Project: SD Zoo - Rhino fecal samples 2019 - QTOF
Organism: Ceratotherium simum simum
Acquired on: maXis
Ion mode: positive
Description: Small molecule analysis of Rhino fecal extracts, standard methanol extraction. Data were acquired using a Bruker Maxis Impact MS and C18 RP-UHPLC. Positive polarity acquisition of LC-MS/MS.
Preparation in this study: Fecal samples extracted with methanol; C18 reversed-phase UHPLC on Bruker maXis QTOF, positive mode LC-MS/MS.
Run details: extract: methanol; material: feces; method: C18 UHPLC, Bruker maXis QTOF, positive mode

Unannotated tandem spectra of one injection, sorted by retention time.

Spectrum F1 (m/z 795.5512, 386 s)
strong (>30%): 795.553
weak (<5%): 237.124 251.126 255.123 296.155 315.108 323.142 381.192 397.200

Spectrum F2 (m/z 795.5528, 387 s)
strong (>30%): 795.553
weak (<5%): 149.099 221.123 296.156 397.208 793.405

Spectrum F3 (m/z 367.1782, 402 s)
strong (>30%): 347.262 365.274
medium (5-30%): 123.042 123.082 165.089 179.070 348.265 365.144
weak (<5%): 111.046 123.119 125.096 149.063 173.135 179.106 237.113 293.142

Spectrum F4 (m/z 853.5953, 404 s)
strong (>30%): 853.596
weak (<5%): 181.085 396.180 419.189 421.237

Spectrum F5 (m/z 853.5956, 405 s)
strong (>30%): 853.596
weak (<5%): 123.044 195.099 197.081 209.085 237.121 267.120 321.146 421.240 851.540

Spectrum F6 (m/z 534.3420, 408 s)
strong (>30%): 534.342
medium (5-30%): 177.114
weak (<5%): 97.066 144.077 151.080 159.075 179.071 181.087 181.123 221.118 243.051 531.331 531.839

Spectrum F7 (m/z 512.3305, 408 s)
strong (>30%): 512.329
medium (5-30%): 89.062 133.090
weak (<5%): 123.043 123.084 146.097 151.075 195.106 207.100 209.079 211.098 237.114 351.179 425.240 428.231 451.184 509.333

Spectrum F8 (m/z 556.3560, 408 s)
strong (>30%): 556.355
medium (5-30%): 553.290
weak (<5%): 89.061 123.044 123.081 133.088 144.079 177.117 181.085 197.082 197.115 219.104 221.150 235.129 239.128 293.139 295.149 297.115 309.167 311.106 311.155 371.164 553.249 553.349 553.843 554.293

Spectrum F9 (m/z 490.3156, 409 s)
strong (>30%): 490.316
weak (<5%): 89.059 102.070 121.103 123.045 123.081 127.036 133.088 139.110 177.113 365.150 383.164 401.170 403.712 419.183 487.326 487.810 488.339

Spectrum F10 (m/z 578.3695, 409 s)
strong (>30%): 578.369
weak (<5%): 89.062 111.081 119.090 133.086 177.117 181.084 211.096 237.113 251.120 283.125 301.144 337.164 349.236 490.325 575.342

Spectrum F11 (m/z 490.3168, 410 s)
strong (>30%): 490.315
weak (<5%): 87.046 89.062 107.089 111.045 124.083 133.086 144.079 177.110 181.040 331.157 381.199 403.214 487.295 487.336 488.309

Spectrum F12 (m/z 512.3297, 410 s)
strong (>30%): 512.328
weak (<5%): 80.055 89.060 123.040 124.084 133.085 134.090 135.084 144.081 145.102 181.085 221.119 223.097 237.114 312.292 425.727 453.224 509.321 509.815 510.334
